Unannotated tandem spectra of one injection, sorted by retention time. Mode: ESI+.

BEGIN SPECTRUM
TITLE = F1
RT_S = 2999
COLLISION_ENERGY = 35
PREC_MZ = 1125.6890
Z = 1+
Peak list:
(995.678,6.5)
(996.736,4.8)
(1038.646,3.2)
(1039.653,3.5)
(1066.591,100.0)
(1067.630,79.8)
(1096.646,3.2)
(1097.704,3.1)
(1106.665,22.5)
(1107.654,20.7)
END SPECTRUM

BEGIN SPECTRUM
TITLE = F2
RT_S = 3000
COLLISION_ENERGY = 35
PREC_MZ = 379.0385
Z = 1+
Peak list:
(310.013,34.3)
(311.003,100.0)
END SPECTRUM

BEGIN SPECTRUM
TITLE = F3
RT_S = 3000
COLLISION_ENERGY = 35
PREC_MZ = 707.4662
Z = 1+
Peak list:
(261.139,4.6)
(305.372,2.3)
(371.443,2.1)
(385.976,4.4)
(431.221,2.1)
(433.424,2.9)
(494.229,4.3)
(507.570,2.0)
(519.271,2.1)
(521.819,4.7)
(539.762,4.2)
(559.318,3.6)
(564.695,2.6)
(595.534,100.0)
(609.481,5.1)
(613.501,3.7)
END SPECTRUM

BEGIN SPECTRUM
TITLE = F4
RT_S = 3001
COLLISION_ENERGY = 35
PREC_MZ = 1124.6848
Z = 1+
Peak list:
(864.505,2.7)
(994.547,4.5)
(995.557,6.5)
(1038.719,3.3)
(1065.638,51.7)
(1066.618,100.0)
(1095.735,2.3)
(1096.626,3.3)
(1105.650,12.5)
(1106.618,24.2)
END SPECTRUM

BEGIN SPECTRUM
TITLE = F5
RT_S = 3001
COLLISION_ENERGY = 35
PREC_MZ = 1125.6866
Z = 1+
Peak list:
(864.583,2.7)
(995.685,6.7)
(996.651,7.3)
(1038.702,2.7)
(1039.658,3.7)
(1066.631,99.7)
(1067.635,100.0)
(1096.675,3.8)
(1097.721,4.1)
(1106.685,21.8)
(1107.680,28.4)
END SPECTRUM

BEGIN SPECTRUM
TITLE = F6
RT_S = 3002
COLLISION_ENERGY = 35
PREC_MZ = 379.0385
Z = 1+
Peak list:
(310.051,35.1)
(311.060,100.0)
END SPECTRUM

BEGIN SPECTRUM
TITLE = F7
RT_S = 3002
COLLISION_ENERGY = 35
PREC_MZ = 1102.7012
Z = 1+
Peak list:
(339.183,7.2)
(485.338,21.5)
(486.326,21.5)
(607.312,9.8)
(608.253,11.2)
(647.254,27.1)
(648.315,25.5)
(665.266,76.1)
(666.268,100.0)
(746.031,7.4)
(834.401,4.4)
(892.370,11.5)
(893.262,5.8)
(971.392,7.7)
(1043.755,6.3)
(1044.511,25.0)
(1083.800,13.0)
(1084.590,44.6)
END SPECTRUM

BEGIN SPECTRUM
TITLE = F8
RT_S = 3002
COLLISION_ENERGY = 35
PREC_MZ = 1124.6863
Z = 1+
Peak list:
(863.624,2.3)
(994.585,7.7)
(995.611,6.2)
(1037.670,3.5)
(1038.690,3.6)
(1065.650,95.0)
(1066.651,100.0)
(1095.646,4.0)
(1096.621,3.7)
(1105.692,23.2)
(1106.651,23.7)
END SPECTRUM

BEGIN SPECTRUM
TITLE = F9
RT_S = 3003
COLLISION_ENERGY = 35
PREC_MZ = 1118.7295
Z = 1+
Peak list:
(430.399,9.1)
(587.955,17.5)
(693.627,12.5)
(722.696,14.3)
(833.862,8.9)
(877.468,11.8)
(930.647,8.7)
(962.482,22.3)
(987.542,7.4)
(994.786,8.4)
(1005.617,7.4)
(1007.378,14.6)
(1008.599,17.9)
(1033.585,10.7)
(1062.699,8.6)
(1075.830,29.3)
(1089.778,16.1)
(1091.485,100.0)
END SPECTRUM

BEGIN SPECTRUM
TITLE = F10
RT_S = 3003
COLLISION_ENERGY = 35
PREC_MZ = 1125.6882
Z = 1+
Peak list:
(995.691,5.1)
(996.657,6.8)
(1039.630,3.6)
(1065.948,8.7)
(1066.810,75.1)
(1067.669,100.0)
(1096.648,2.3)
(1097.576,4.3)
(1106.705,13.0)
(1107.708,31.3)
END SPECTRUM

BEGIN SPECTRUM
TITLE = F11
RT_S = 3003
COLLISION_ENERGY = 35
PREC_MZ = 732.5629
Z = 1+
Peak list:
(547.043,3.4)
(552.509,8.9)
(570.491,100.0)
(575.456,14.8)
(589.644,2.5)
(598.290,3.0)
(611.189,5.0)
(619.812,6.3)
(620.496,27.0)
(645.253,2.0)
(714.452,7.7)
(715.236,8.6)
END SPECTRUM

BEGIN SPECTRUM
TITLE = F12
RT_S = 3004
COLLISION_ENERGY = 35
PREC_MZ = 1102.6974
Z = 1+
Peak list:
(339.230,5.1)
(485.315,15.8)
(486.330,22.8)
(608.341,6.4)
(647.279,27.7)
(648.341,21.4)
(665.288,72.7)
(666.381,100.0)
(746.456,4.1)
(891.737,4.5)
(892.444,8.2)
(893.429,7.5)
(971.527,8.2)
(1044.361,27.9)
(1074.472,5.1)
(1075.395,4.6)
(1083.850,7.5)
(1084.696,44.6)
END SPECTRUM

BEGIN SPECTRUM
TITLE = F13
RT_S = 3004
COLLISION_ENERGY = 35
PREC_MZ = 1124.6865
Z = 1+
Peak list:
(864.526,2.0)
(994.575,6.0)
(995.604,7.3)
(1037.693,2.5)
(1038.661,4.1)
(1065.640,78.0)
(1066.589,100.0)
(1067.504,2.3)
(1095.646,3.3)
(1096.689,3.7)
(1105.628,17.7)
(1106.629,25.3)
END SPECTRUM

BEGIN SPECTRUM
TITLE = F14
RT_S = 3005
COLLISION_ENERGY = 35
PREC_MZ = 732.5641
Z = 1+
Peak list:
(346.325,2.2)
(534.346,2.1)
(547.486,2.6)
(552.428,12.6)
(569.785,6.8)
(570.427,100.0)
(575.593,14.8)
(602.396,2.0)
(611.101,13.0)
(614.490,2.4)
(620.425,35.3)
(714.813,7.1)
END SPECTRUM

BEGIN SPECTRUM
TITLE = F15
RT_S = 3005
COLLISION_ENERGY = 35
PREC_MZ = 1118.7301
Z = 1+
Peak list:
(450.178,28.2)
(647.203,25.5)
(749.424,28.3)
(768.652,30.5)
(816.563,47.3)
(877.608,40.4)
(889.475,26.0)
(910.703,63.8)
(930.011,30.2)
(962.817,39.3)
(1008.508,100.0)
(1012.080,35.4)
(1021.513,37.7)
(1074.449,68.2)
(1075.642,60.2)
(1089.484,39.4)
(1090.630,36.4)
(1091.722,99.9)
END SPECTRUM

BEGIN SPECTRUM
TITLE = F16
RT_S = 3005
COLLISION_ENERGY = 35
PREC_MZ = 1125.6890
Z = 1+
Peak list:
(864.477,2.1)
(995.599,5.2)
(996.600,6.7)
(1038.557,3.2)
(1039.672,4.0)
(1066.063,16.8)
(1066.722,74.2)
(1067.654,100.0)
(1096.629,3.2)
(1097.648,3.7)
(1106.679,19.9)
(1107.672,29.4)
END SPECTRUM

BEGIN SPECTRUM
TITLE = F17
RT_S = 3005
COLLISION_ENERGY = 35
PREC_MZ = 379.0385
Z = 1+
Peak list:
(309.990,30.7)
(310.963,100.0)
END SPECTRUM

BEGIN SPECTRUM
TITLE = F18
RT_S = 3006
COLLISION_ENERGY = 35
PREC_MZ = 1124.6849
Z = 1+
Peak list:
(864.475,2.2)
(994.508,4.1)
(995.529,6.8)
(1037.675,2.3)
(1038.698,2.6)
(1065.620,57.1)
(1066.615,100.0)
(1067.695,2.5)
(1095.533,2.8)
(1096.605,3.7)
(1105.632,12.5)
(1106.630,26.3)
END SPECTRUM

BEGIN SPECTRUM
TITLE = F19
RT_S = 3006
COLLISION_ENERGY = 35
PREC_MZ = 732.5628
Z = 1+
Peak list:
(552.480,10.6)
(570.373,100.0)
(575.335,10.4)
(589.601,2.9)
(620.386,27.7)
(714.395,5.3)
(715.180,6.0)
END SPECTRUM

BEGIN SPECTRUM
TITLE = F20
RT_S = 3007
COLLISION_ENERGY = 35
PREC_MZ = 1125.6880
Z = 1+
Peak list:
(864.595,2.2)
(995.634,5.0)
(996.643,5.9)
(1038.698,3.0)
(1039.667,2.8)
(1066.056,13.7)
(1066.665,47.9)
(1067.617,100.0)
(1097.702,3.2)
(1106.628,11.5)
(1107.644,27.8)
END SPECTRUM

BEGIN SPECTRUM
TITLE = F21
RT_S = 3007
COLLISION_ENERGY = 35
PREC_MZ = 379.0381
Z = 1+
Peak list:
(309.936,31.5)
(310.971,100.0)
END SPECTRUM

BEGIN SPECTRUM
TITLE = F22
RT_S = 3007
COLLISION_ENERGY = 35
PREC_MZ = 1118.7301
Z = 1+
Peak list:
(588.361,28.4)
(607.558,25.0)
(720.233,29.1)
(736.525,27.8)
(828.405,31.2)
(850.009,29.6)
(877.096,30.6)
(878.144,63.2)
(895.470,32.5)
(910.793,34.4)
(920.305,28.6)
(1008.495,66.0)
(1048.631,24.6)
(1073.223,31.1)
(1074.602,54.7)
(1075.838,72.7)
(1091.576,100.0)
(1101.703,28.1)
END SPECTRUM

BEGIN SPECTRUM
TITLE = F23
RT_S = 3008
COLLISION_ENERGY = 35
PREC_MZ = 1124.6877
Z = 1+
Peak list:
(864.494,2.3)
(994.549,6.8)
(995.583,7.6)
(1037.739,3.0)
(1038.750,3.6)
(1065.810,86.1)
(1066.653,100.0)
(1067.698,2.7)
(1095.615,2.6)
(1096.676,4.8)
(1105.639,16.6)
(1106.623,28.6)
END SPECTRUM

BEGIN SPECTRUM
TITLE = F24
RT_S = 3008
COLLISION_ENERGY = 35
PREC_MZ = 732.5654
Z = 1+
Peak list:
(552.474,7.9)
(570.415,100.0)
(575.446,7.4)
(620.471,21.0)
END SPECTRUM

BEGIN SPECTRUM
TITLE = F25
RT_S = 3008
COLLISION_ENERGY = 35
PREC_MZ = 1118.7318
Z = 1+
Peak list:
(415.201,16.1)
(586.389,8.9)
(622.123,9.5)
(763.429,14.4)
(863.662,18.8)
(877.157,7.8)
(879.937,9.0)
(915.861,19.9)
(946.235,9.2)
(962.810,17.9)
(991.739,9.4)
(1008.684,41.6)
(1015.650,12.9)
(1019.816,10.7)
(1061.572,13.5)
(1075.388,21.8)
(1089.563,17.6)
(1091.575,100.0)
END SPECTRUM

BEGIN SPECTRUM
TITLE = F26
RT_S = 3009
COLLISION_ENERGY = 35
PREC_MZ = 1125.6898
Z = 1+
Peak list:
(995.806,6.1)
(996.764,7.6)
(1039.651,5.1)
(1065.983,8.4)
(1066.817,68.9)
(1067.691,100.0)
(1068.607,2.4)
(1097.651,4.9)
(1106.648,10.6)
(1107.639,33.0)
END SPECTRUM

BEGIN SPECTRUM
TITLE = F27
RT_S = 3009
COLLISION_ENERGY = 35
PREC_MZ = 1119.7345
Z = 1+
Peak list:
(765.343,13.8)
(768.346,19.2)
(828.588,13.3)
(890.809,11.5)
(910.545,29.4)
(914.547,13.9)
(948.497,23.7)
(962.720,25.3)
(963.506,14.9)
(1008.107,14.3)
(1008.821,36.9)
(1009.731,18.2)
(1061.733,12.6)
(1075.602,75.3)
(1089.652,29.7)
(1091.646,100.0)
(1092.532,19.5)
(1101.720,12.6)
END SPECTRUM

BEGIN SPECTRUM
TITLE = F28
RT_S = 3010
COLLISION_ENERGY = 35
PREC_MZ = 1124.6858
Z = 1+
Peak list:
(864.522,2.4)
(994.565,4.0)
(995.576,7.8)
(1038.631,3.9)
(1065.667,57.6)
(1066.612,100.0)
(1096.570,3.6)
(1105.730,15.3)
(1106.651,25.8)
END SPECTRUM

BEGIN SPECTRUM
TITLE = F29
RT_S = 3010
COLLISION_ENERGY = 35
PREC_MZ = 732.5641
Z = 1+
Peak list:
(552.480,7.1)
(570.458,100.0)
(575.514,7.3)
(610.942,2.4)
(620.346,11.9)
(714.506,3.9)
END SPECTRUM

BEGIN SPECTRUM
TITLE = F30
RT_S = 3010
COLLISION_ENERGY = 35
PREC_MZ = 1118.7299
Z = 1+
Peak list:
(548.186,10.4)
(602.427,13.9)
(654.456,18.3)
(722.941,9.8)
(749.777,11.7)
(752.052,10.4)
(763.396,12.1)
(880.792,10.4)
(907.389,14.8)
(910.672,20.0)
(948.654,12.2)
(962.883,21.7)
(985.697,11.2)
(1000.139,9.7)
(1008.690,39.8)
(1089.766,10.3)
(1090.888,18.9)
(1091.596,100.0)
END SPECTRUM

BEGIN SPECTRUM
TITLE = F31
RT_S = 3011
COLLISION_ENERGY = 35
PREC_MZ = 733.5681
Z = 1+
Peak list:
(321.269,2.6)
(453.500,3.1)
(455.201,3.5)
(473.442,2.8)
(552.140,2.6)
(553.360,11.1)
(570.693,23.2)
(571.532,37.8)
(576.359,6.8)
(599.457,10.5)
(600.657,3.0)
(611.798,5.0)
(619.218,3.5)
(621.459,100.0)
(658.020,4.8)
(697.339,3.4)
(701.956,5.9)
(715.867,8.2)
END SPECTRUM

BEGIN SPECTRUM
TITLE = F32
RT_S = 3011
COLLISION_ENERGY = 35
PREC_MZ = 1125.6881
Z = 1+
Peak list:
(995.649,4.2)
(996.682,5.7)
(1039.698,3.7)
(1065.650,4.1)
(1066.742,59.3)
(1067.641,100.0)
(1097.767,3.7)
(1106.746,11.7)
(1107.656,26.4)
END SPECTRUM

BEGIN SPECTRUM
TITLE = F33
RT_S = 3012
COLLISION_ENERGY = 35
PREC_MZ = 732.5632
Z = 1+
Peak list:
(552.535,9.8)
(570.367,100.0)
(575.302,5.1)
(620.483,10.2)
END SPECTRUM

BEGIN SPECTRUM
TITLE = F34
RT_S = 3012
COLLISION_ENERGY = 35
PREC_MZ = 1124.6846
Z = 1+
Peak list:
(994.650,5.0)
(995.607,7.5)
(1038.624,4.1)
(1065.743,52.7)
(1066.631,100.0)
(1067.673,2.0)
(1095.679,2.1)
(1096.635,4.0)
(1105.709,11.6)
(1106.650,25.9)
END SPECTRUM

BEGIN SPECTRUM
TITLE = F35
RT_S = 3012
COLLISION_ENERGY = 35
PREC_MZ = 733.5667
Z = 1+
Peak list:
(453.239,3.4)
(476.523,2.7)
(552.525,5.3)
(553.546,6.0)
(559.158,3.2)
(570.383,11.9)
(571.349,93.6)
(576.586,12.6)
(590.543,2.8)
(598.994,6.5)
(599.690,7.7)
(612.169,6.8)
(619.475,6.1)
(621.511,100.0)
(635.388,3.2)
(636.977,3.3)
(715.420,3.6)
(716.391,5.9)
END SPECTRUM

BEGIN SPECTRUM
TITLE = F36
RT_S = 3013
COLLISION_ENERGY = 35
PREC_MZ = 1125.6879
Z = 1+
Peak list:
(995.642,7.7)
(996.648,6.6)
(1038.637,3.1)
(1039.667,3.4)
(1066.568,92.2)
(1067.615,100.0)
(1096.602,2.8)
(1097.740,4.1)
(1106.600,20.7)
(1107.644,25.4)
END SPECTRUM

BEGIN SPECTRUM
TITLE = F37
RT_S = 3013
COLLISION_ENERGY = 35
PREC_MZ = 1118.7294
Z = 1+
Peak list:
(431.927,10.5)
(554.501,11.5)
(654.367,13.8)
(668.344,11.5)
(735.475,10.5)
(876.781,10.3)
(895.907,27.3)
(904.562,11.4)
(920.090,12.8)
(948.740,11.7)
(961.926,23.4)
(987.468,23.4)
(990.746,10.2)
(1008.555,23.9)
(1023.803,19.5)
(1060.132,10.8)
(1090.595,39.0)
(1091.752,100.0)
END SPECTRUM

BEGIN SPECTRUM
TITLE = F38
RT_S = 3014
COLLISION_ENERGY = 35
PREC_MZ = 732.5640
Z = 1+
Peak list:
(552.568,10.3)
(570.396,100.0)
(574.996,2.6)
(575.619,2.7)
(619.597,2.6)
(620.525,14.6)
(714.136,3.8)
END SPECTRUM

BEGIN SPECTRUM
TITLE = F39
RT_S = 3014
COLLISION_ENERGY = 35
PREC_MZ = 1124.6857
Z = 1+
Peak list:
(864.530,2.4)
(994.547,6.7)
(995.622,6.6)
(1037.714,3.3)
(1038.622,3.4)
(1065.607,87.2)
(1066.632,100.0)
(1095.583,3.5)
(1096.652,3.9)
(1105.620,20.4)
(1106.630,23.6)
END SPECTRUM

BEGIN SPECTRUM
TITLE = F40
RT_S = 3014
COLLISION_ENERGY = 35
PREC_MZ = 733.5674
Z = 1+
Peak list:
(325.890,3.0)
(412.415,2.4)
(430.933,2.0)
(453.318,2.8)
(475.375,2.3)
(553.562,11.9)
(570.319,22.9)
(571.444,83.9)
(575.267,3.1)
(576.378,11.5)
(581.296,2.4)
(592.381,2.8)
(599.398,7.9)
(621.436,100.0)
(635.386,6.8)
(679.543,2.2)
(704.902,2.1)
(716.182,4.4)
END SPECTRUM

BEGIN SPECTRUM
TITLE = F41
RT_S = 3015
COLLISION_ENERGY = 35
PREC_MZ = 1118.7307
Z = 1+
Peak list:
(392.268,15.7)
(591.179,12.6)
(701.500,17.4)
(722.590,16.2)
(763.506,24.6)
(877.496,22.0)
(896.544,10.8)
(909.615,12.2)
(924.569,10.4)
(948.588,25.8)
(962.640,28.1)
(1000.628,12.7)
(1008.505,68.8)
(1074.452,15.8)
(1075.636,30.6)
(1089.757,30.2)
(1090.540,29.6)
(1091.640,100.0)
END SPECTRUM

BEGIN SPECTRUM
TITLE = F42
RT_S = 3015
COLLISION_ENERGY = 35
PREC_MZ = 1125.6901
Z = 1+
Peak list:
(865.543,2.0)
(995.552,6.1)
(996.549,6.3)
(1038.659,2.3)
(1039.618,3.7)
(1063.851,2.2)
(1065.922,8.2)
(1066.661,67.3)
(1067.594,100.0)
(1096.690,3.1)
(1097.783,4.5)
(1106.634,17.5)
(1107.574,25.5)
END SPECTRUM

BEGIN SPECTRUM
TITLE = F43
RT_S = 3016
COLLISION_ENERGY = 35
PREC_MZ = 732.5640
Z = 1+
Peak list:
(552.594,5.8)
(570.436,100.0)
(575.355,4.6)
(619.645,2.1)
(620.461,8.5)
(701.503,2.1)
END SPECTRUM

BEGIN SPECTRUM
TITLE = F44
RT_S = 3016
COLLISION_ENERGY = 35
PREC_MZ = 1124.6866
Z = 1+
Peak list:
(994.640,5.9)
(995.611,6.8)
(1038.655,3.6)
(1065.601,65.9)
(1066.614,100.0)
(1095.590,3.2)
(1096.719,3.9)
(1105.647,14.0)
(1106.624,25.1)
END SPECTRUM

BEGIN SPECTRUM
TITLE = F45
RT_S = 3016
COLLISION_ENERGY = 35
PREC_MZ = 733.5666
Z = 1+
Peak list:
(392.978,2.1)
(440.105,2.1)
(483.280,2.0)
(553.498,10.3)
(570.667,26.8)
(571.440,68.0)
(576.342,8.6)
(599.443,5.2)
(612.263,5.4)
(621.382,100.0)
(639.556,3.3)
(658.991,3.0)
(687.365,3.3)
(715.372,3.9)
(716.274,3.5)
END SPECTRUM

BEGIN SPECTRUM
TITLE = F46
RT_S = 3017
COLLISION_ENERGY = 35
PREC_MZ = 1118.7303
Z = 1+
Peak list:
(584.406,15.0)
(588.418,13.0)
(692.577,13.2)
(749.419,23.9)
(755.141,11.3)
(877.575,34.8)
(910.718,11.7)
(921.238,11.7)
(928.006,20.3)
(930.807,16.6)
(960.433,19.0)
(988.805,25.3)
(1057.213,10.6)
(1074.653,16.1)
(1075.609,12.5)
(1090.286,67.5)
(1091.598,100.0)
(1092.224,14.8)
END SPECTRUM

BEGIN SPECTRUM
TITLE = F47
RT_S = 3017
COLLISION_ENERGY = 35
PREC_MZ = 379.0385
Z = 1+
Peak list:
(310.034,38.1)
(310.972,100.0)
END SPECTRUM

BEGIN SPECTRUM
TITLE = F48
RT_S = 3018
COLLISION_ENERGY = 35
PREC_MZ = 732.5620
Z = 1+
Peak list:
(552.477,9.7)
(570.328,100.0)
(575.545,2.9)
(619.401,3.1)
(620.458,5.8)
END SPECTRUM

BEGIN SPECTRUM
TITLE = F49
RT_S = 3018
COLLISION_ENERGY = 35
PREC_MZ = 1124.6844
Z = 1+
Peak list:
(994.566,4.8)
(995.619,8.1)
(1037.709,2.1)
(1038.682,3.5)
(1065.598,62.3)
(1066.596,100.0)
(1095.641,2.5)
(1096.717,3.8)
(1105.628,12.8)
(1106.607,25.3)
END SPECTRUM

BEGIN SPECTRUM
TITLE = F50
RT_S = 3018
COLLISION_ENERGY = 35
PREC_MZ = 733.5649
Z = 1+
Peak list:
(454.658,2.5)
(476.357,2.8)
(517.124,2.8)
(553.423,7.4)
(570.603,21.3)
(571.517,67.1)
(576.431,4.8)
(590.483,3.4)
(599.379,7.1)
(612.131,3.1)
(621.487,100.0)
(635.559,4.3)
(700.473,2.2)
(715.661,6.5)
END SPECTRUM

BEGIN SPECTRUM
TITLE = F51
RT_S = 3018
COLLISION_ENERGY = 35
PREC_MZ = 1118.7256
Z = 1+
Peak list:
(346.346,7.7)
(473.405,8.0)
(588.450,16.0)
(602.142,13.9)
(732.222,8.9)
(877.463,11.4)
(890.507,7.4)
(942.344,7.3)
(948.497,7.5)
(962.734,18.6)
(990.699,9.4)
(1008.632,13.3)
(1034.470,14.9)
(1061.917,7.7)
(1073.665,7.8)
(1075.657,33.6)
(1089.711,9.4)
(1091.460,100.0)
END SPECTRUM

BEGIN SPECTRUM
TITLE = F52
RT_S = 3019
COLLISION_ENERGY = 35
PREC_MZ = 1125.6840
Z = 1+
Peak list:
(995.663,6.2)
(996.698,6.3)
(1038.451,2.7)
(1039.613,5.0)
(1063.680,2.1)
(1065.911,9.1)
(1066.807,86.1)
(1067.669,100.0)
(1096.751,2.8)
(1097.658,3.9)
(1106.615,15.3)
(1107.648,31.8)
END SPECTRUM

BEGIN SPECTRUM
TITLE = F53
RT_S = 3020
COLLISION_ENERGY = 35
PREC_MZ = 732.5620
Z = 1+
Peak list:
(552.528,12.0)
(570.440,100.0)
(575.464,3.5)
(619.519,2.5)
(620.567,7.1)
(714.278,3.6)
END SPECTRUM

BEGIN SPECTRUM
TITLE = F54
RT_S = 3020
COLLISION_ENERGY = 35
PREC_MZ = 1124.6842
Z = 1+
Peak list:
(864.479,2.3)
(994.566,5.3)
(995.635,6.4)
(1037.676,2.6)
(1038.609,3.5)
(1065.644,61.3)
(1066.614,100.0)
(1067.643,2.5)
(1095.641,3.1)
(1096.744,2.5)
(1105.642,13.6)
(1106.609,24.8)
END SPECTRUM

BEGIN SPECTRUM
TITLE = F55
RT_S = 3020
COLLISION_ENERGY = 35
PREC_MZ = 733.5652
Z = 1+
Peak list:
(425.143,2.3)
(451.240,2.6)
(453.139,4.8)
(547.028,2.5)
(553.586,13.7)
(570.265,12.0)
(571.407,98.3)
(576.478,4.2)
(590.053,2.7)
(598.302,2.3)
(599.555,5.9)
(611.050,2.6)
(620.848,5.0)
(621.525,100.0)
(699.507,2.3)
(705.222,2.4)
(715.280,4.3)
(716.293,6.0)
END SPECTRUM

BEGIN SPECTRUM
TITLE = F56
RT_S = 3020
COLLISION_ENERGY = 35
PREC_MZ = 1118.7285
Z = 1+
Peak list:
(602.166,13.0)
(623.678,9.9)
(654.430,12.2)
(694.589,9.9)
(722.576,10.3)
(738.453,12.8)
(763.535,14.3)
(777.181,11.2)
(781.473,16.5)
(877.642,38.0)
(902.722,10.2)
(912.578,17.1)
(962.524,23.3)
(1008.621,57.9)
(1075.687,43.2)
(1077.654,15.1)
(1090.523,31.4)
(1091.546,100.0)
END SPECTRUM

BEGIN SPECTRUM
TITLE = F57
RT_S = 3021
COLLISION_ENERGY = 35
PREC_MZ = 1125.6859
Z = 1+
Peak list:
(995.755,3.8)
(996.655,6.8)
(1039.647,3.3)
(1065.811,6.3)
(1066.736,47.5)
(1067.637,100.0)
(1097.721,4.6)
(1106.750,7.9)
(1107.636,27.6)
END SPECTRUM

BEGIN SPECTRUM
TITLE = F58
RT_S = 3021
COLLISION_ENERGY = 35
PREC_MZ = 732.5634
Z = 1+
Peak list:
(552.535,9.1)
(570.345,100.0)
(575.609,4.9)
(620.550,9.6)
(714.317,2.7)
END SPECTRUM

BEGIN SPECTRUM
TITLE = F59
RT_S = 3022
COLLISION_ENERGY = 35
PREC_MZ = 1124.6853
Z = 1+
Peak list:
(994.548,4.9)
(995.652,6.4)
(1038.658,3.4)
(1065.611,51.8)
(1066.627,100.0)
(1067.651,3.5)
(1095.577,2.5)
(1096.595,3.1)
(1105.608,12.7)
(1106.638,28.1)
END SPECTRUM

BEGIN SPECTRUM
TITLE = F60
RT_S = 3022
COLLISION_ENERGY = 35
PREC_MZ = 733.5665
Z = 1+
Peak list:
(453.167,2.2)
(483.441,2.1)
(535.514,2.9)
(553.503,15.0)
(556.084,2.5)
(570.544,23.5)
(571.443,96.5)
(575.879,2.1)
(576.672,10.5)
(590.567,2.7)
(597.485,2.5)
(599.249,2.8)
(621.430,100.0)
(706.380,2.1)
(715.198,2.6)
END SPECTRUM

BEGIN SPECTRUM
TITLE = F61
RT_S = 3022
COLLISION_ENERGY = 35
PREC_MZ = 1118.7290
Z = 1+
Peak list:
(572.538,23.2)
(686.600,21.6)
(788.690,26.3)
(877.373,51.3)
(931.036,21.9)
(948.771,21.8)
(960.392,29.1)
(962.738,36.2)
(1006.134,26.0)
(1006.754,30.4)
(1008.441,22.1)
(1020.827,25.7)
(1047.976,35.3)
(1075.714,36.4)
(1089.598,35.3)
(1090.989,77.3)
(1091.667,100.0)
(1101.845,25.7)
END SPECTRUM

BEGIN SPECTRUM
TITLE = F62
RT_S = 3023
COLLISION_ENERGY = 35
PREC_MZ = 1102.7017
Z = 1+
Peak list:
(339.217,5.3)
(485.255,24.6)
(486.234,29.1)
(504.297,6.5)
(607.314,9.2)
(608.363,12.8)
(647.226,30.6)
(648.252,32.1)
(665.273,76.9)
(666.233,100.0)
(875.053,7.3)
(892.565,18.4)
(971.461,11.1)
(1043.866,11.2)
(1044.572,21.4)
(1074.557,5.9)
(1084.127,15.3)
(1084.733,51.2)
END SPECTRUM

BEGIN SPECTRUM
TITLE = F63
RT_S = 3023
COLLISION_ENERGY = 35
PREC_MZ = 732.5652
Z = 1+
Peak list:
(552.556,8.2)
(570.342,100.0)
(575.596,4.2)
(620.488,9.6)
(714.570,4.6)
END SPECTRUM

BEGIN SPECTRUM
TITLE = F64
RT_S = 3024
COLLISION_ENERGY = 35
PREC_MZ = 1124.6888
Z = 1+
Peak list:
(863.551,2.1)
(864.501,2.5)
(898.624,2.7)
(994.527,6.0)
(995.605,7.2)
(1037.608,3.1)
(1038.645,4.5)
(1065.712,78.9)
(1066.641,100.0)
(1095.654,3.0)
(1096.657,3.9)
(1105.778,20.4)
(1106.678,22.8)
END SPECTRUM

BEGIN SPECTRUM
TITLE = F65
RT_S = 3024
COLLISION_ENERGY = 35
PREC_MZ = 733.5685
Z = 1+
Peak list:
(453.256,3.3)
(520.950,2.0)
(552.624,3.3)
(553.533,10.8)
(570.812,22.7)
(571.578,49.5)
(576.403,5.5)
(599.546,6.8)
(621.423,100.0)
(675.432,2.9)
(677.715,3.5)
(715.581,8.1)
END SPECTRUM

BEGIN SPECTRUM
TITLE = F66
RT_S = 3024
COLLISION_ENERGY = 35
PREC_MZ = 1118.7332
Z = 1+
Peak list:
(652.299,27.7)
(692.357,14.7)
(763.207,12.0)
(765.360,13.0)
(768.440,18.1)
(773.476,15.7)
(782.142,15.4)
(876.982,28.8)
(895.666,32.6)
(910.547,15.6)
(917.912,22.3)
(962.653,39.6)
(1008.735,52.6)
(1063.194,15.9)
(1075.670,66.0)
(1090.672,31.1)
(1091.670,100.0)
(1101.624,17.8)
END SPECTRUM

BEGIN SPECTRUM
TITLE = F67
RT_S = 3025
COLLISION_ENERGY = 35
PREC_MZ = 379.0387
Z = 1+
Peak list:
(309.994,29.5)
(310.963,100.0)
END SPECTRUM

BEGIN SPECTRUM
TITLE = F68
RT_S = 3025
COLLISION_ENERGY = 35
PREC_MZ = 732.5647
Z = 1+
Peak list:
(454.491,2.1)
(552.424,6.7)
(570.442,100.0)
(575.260,7.6)
(619.475,3.7)
(620.482,9.4)
(714.544,3.8)
END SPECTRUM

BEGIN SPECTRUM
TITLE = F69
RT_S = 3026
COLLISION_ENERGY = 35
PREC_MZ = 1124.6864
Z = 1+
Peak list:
(994.550,4.2)
(995.643,5.9)
(1037.670,2.1)
(1038.615,3.7)
(1065.622,63.7)
(1066.604,100.0)
(1095.585,2.1)
(1096.630,3.7)
(1105.564,14.0)
(1106.590,23.8)
END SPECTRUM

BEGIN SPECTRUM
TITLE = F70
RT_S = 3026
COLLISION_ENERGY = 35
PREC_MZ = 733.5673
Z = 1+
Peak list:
(371.422,2.4)
(453.254,2.6)
(467.457,2.1)
(570.294,13.6)
(571.416,72.7)
(576.563,8.7)
(590.529,2.8)
(599.313,7.5)
(611.323,2.6)
(621.493,100.0)
END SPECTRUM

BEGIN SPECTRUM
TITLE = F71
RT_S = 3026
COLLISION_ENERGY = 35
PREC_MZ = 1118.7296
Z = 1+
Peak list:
(412.265,10.3)
(513.745,14.2)
(588.379,8.5)
(604.311,7.7)
(719.289,9.3)
(745.607,10.4)
(763.540,19.3)
(799.605,8.2)
(828.630,32.3)
(876.591,11.4)
(895.665,9.4)
(934.475,12.0)
(960.646,7.6)
(1008.630,30.5)
(1089.675,10.1)
(1090.767,18.5)
(1091.666,100.0)
(1101.604,10.9)
END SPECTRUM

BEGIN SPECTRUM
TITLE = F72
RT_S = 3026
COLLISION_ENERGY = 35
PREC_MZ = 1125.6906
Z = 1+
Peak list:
(899.678,2.1)
(995.818,5.5)
(996.677,6.3)
(1038.709,2.9)
(1039.647,4.8)
(1066.006,13.4)
(1066.830,88.3)
(1067.657,100.0)
(1096.659,2.7)
(1097.633,4.3)
(1106.626,15.4)
(1107.637,32.2)
END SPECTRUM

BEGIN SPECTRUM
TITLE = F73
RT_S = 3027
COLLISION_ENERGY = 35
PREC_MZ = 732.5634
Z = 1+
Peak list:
(552.445,7.1)
(570.352,100.0)
(575.560,4.6)
(620.531,14.9)
(714.557,3.6)
END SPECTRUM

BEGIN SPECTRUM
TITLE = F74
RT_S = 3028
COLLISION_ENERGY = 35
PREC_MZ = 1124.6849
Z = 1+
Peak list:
(864.580,2.1)
(994.463,3.8)
(995.527,6.9)
(1038.703,4.2)
(1062.708,2.0)
(1065.745,41.4)
(1066.630,100.0)
(1067.593,2.4)
(1096.718,4.3)
(1105.762,10.5)
(1106.638,25.9)
END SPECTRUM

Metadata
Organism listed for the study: Brassica oleracea var. capitata
Mass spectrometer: LTQ-FT (Thermo Fisher Scientific)
This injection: tissue: leaf; organism: Brassica oleracea var. capitata; cultivar: K7-705
Study: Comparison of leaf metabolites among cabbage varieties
